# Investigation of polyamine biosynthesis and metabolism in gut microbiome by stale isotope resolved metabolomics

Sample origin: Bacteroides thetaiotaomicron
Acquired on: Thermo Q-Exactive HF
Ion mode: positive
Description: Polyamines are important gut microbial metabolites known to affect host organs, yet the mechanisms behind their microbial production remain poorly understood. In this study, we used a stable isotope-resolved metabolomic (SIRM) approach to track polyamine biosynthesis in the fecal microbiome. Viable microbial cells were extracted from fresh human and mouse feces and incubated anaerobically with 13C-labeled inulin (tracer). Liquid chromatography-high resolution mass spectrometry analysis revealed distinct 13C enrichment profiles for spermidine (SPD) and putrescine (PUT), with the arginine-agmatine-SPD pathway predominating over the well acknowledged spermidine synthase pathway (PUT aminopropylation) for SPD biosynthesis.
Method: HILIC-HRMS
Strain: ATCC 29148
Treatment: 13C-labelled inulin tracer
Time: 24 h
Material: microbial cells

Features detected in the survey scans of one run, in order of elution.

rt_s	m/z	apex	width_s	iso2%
32	137.107	3.2e6	2	-
32	84.081	2.9e6	3	-
32	125.071	2.7e6	2	-
32	99.055	2.7e6	2	-
32	162.102	2.6e6	2	-
32	96.081	2.4e6	3	-
32	134.071	2.4e6	3	-
32	72.081	2.4e6	2	-
32	149.082	2.3e6	2	-
32	86.060	1.9e6	2	-
32	176.118	1.6e6	2	-
32	175.098	1.5e6	2	-
32	151.123	1.4e6	2	-
32	137.071	1.3e6	4	-
32	138.066	1.3e6	2	-
32	96.056	1.2e6	4	-
32	161.082	1.2e6	2	-
32	110.060	1.1e6	3	-
32	86.097	1.0e6	2	-
32	123.055	9.9e5	3	-
32	164.081	9.5e5	2	-
32	84.045	8.9e5	3	-
32	100.051	4.0e5	4	-
32	130.097	3.1e6	2	-
32	208.144	2.8e6	3	-
32	157.133	2.6e6	2	-
32	167.092	2.5e6	2	-
32	208.119	2.5e6	2	-
32	190.108	2.4e6	2	-
32	84.056	2.4e6	2	-
32	170.092	2.4e6	2	-
32	152.082	2.4e6	2	-
32	178.108	2.3e6	2	-
32	139.086	2.3e6	2	-
32	102.092	2.2e6	2	-
32	100.087	2.2e6	2	-
32	59.061	2.2e6	2	-
32	203.129	2.1e6	2	-
32	155.092	2.1e6	2	-
32	179.092	2.1e6	2	-
32	189.113	2.1e6	2	-
32	244.155	2.0e6	2	-
32	220.119	2.0e6	2	-
32	210.123	2.0e6	2	-
32	127.098	2.0e6	2	-
32	171.113	2.0e6	2	-
32	216.124	1.9e6	2	-
32	117.102	1.9e6	3	-
32	157.097	1.9e6	2	-
32	60.045	1.9e6	2	-
32	219.124	1.9e6	2	-
32	116.082	1.8e6	2	-
32	260.150	1.8e6	2	-
32	156.149	1.8e6	2	-
32	171.149	1.7e6	2	-
32	172.108	1.7e6	2	-
32	246.135	1.6e6	2	-
32	196.108	1.6e6	2	-
32	131.118	1.6e6	3	-
32	205.108	1.5e6	2	-
32	143.081	1.5e6	2	-
32	114.066	1.5e6	2	-
32	192.113	1.5e6	2	-
32	196.119	1.5e6	3	-
32	206.128	1.4e6	2	-
32	169.097	1.4e6	2	-
32	156.077	1.4e6	2	-
32	178.097	1.3e6	2	-
32	182.092	1.3e6	2	-
32	199.119	1.2e6	2	-
32	143.154	1.2e6	2	-
32	171.124	1.2e6	2	-
32	166.108	1.2e6	3	-
32	197.103	1.2e6	2	-
32	117.066	1.2e6	2	-
32	155.081	1.1e6	2	-
32	257.150	1.1e6	2	-
32	202.108	1.1e6	2	-
32	158.092	1.1e6	2	-
32	103.087	1.1e6	3	-
32	232.119	1.1e6	2	-
32	157.108	1.0e6	2	-
32	206.103	1.0e6	2	-
32	208.108	1.0e6	3	-
32	205.119	1.0e6	2	-
32	194.103	9.9e5	2	-
32	176.093	9.6e5	3	-
32	145.133	9.6e5	2	-
32	130.086	9.4e5	2	-
32	191.092	9.2e5	3	-
32	116.071	9.0e5	4	-
32	113.082	9.0e5	2	-
32	235.119	8.9e5	2	-
32	243.135	8.8e5	2	-
32	123.066	8.2e5	2	-
32	185.103	8.0e5	2	-
32	116.107	7.9e5	3	-
32	194.092	7.6e5	2	-
32	242.139	7.3e5	2	-
32	102.055	7.0e5	2	-
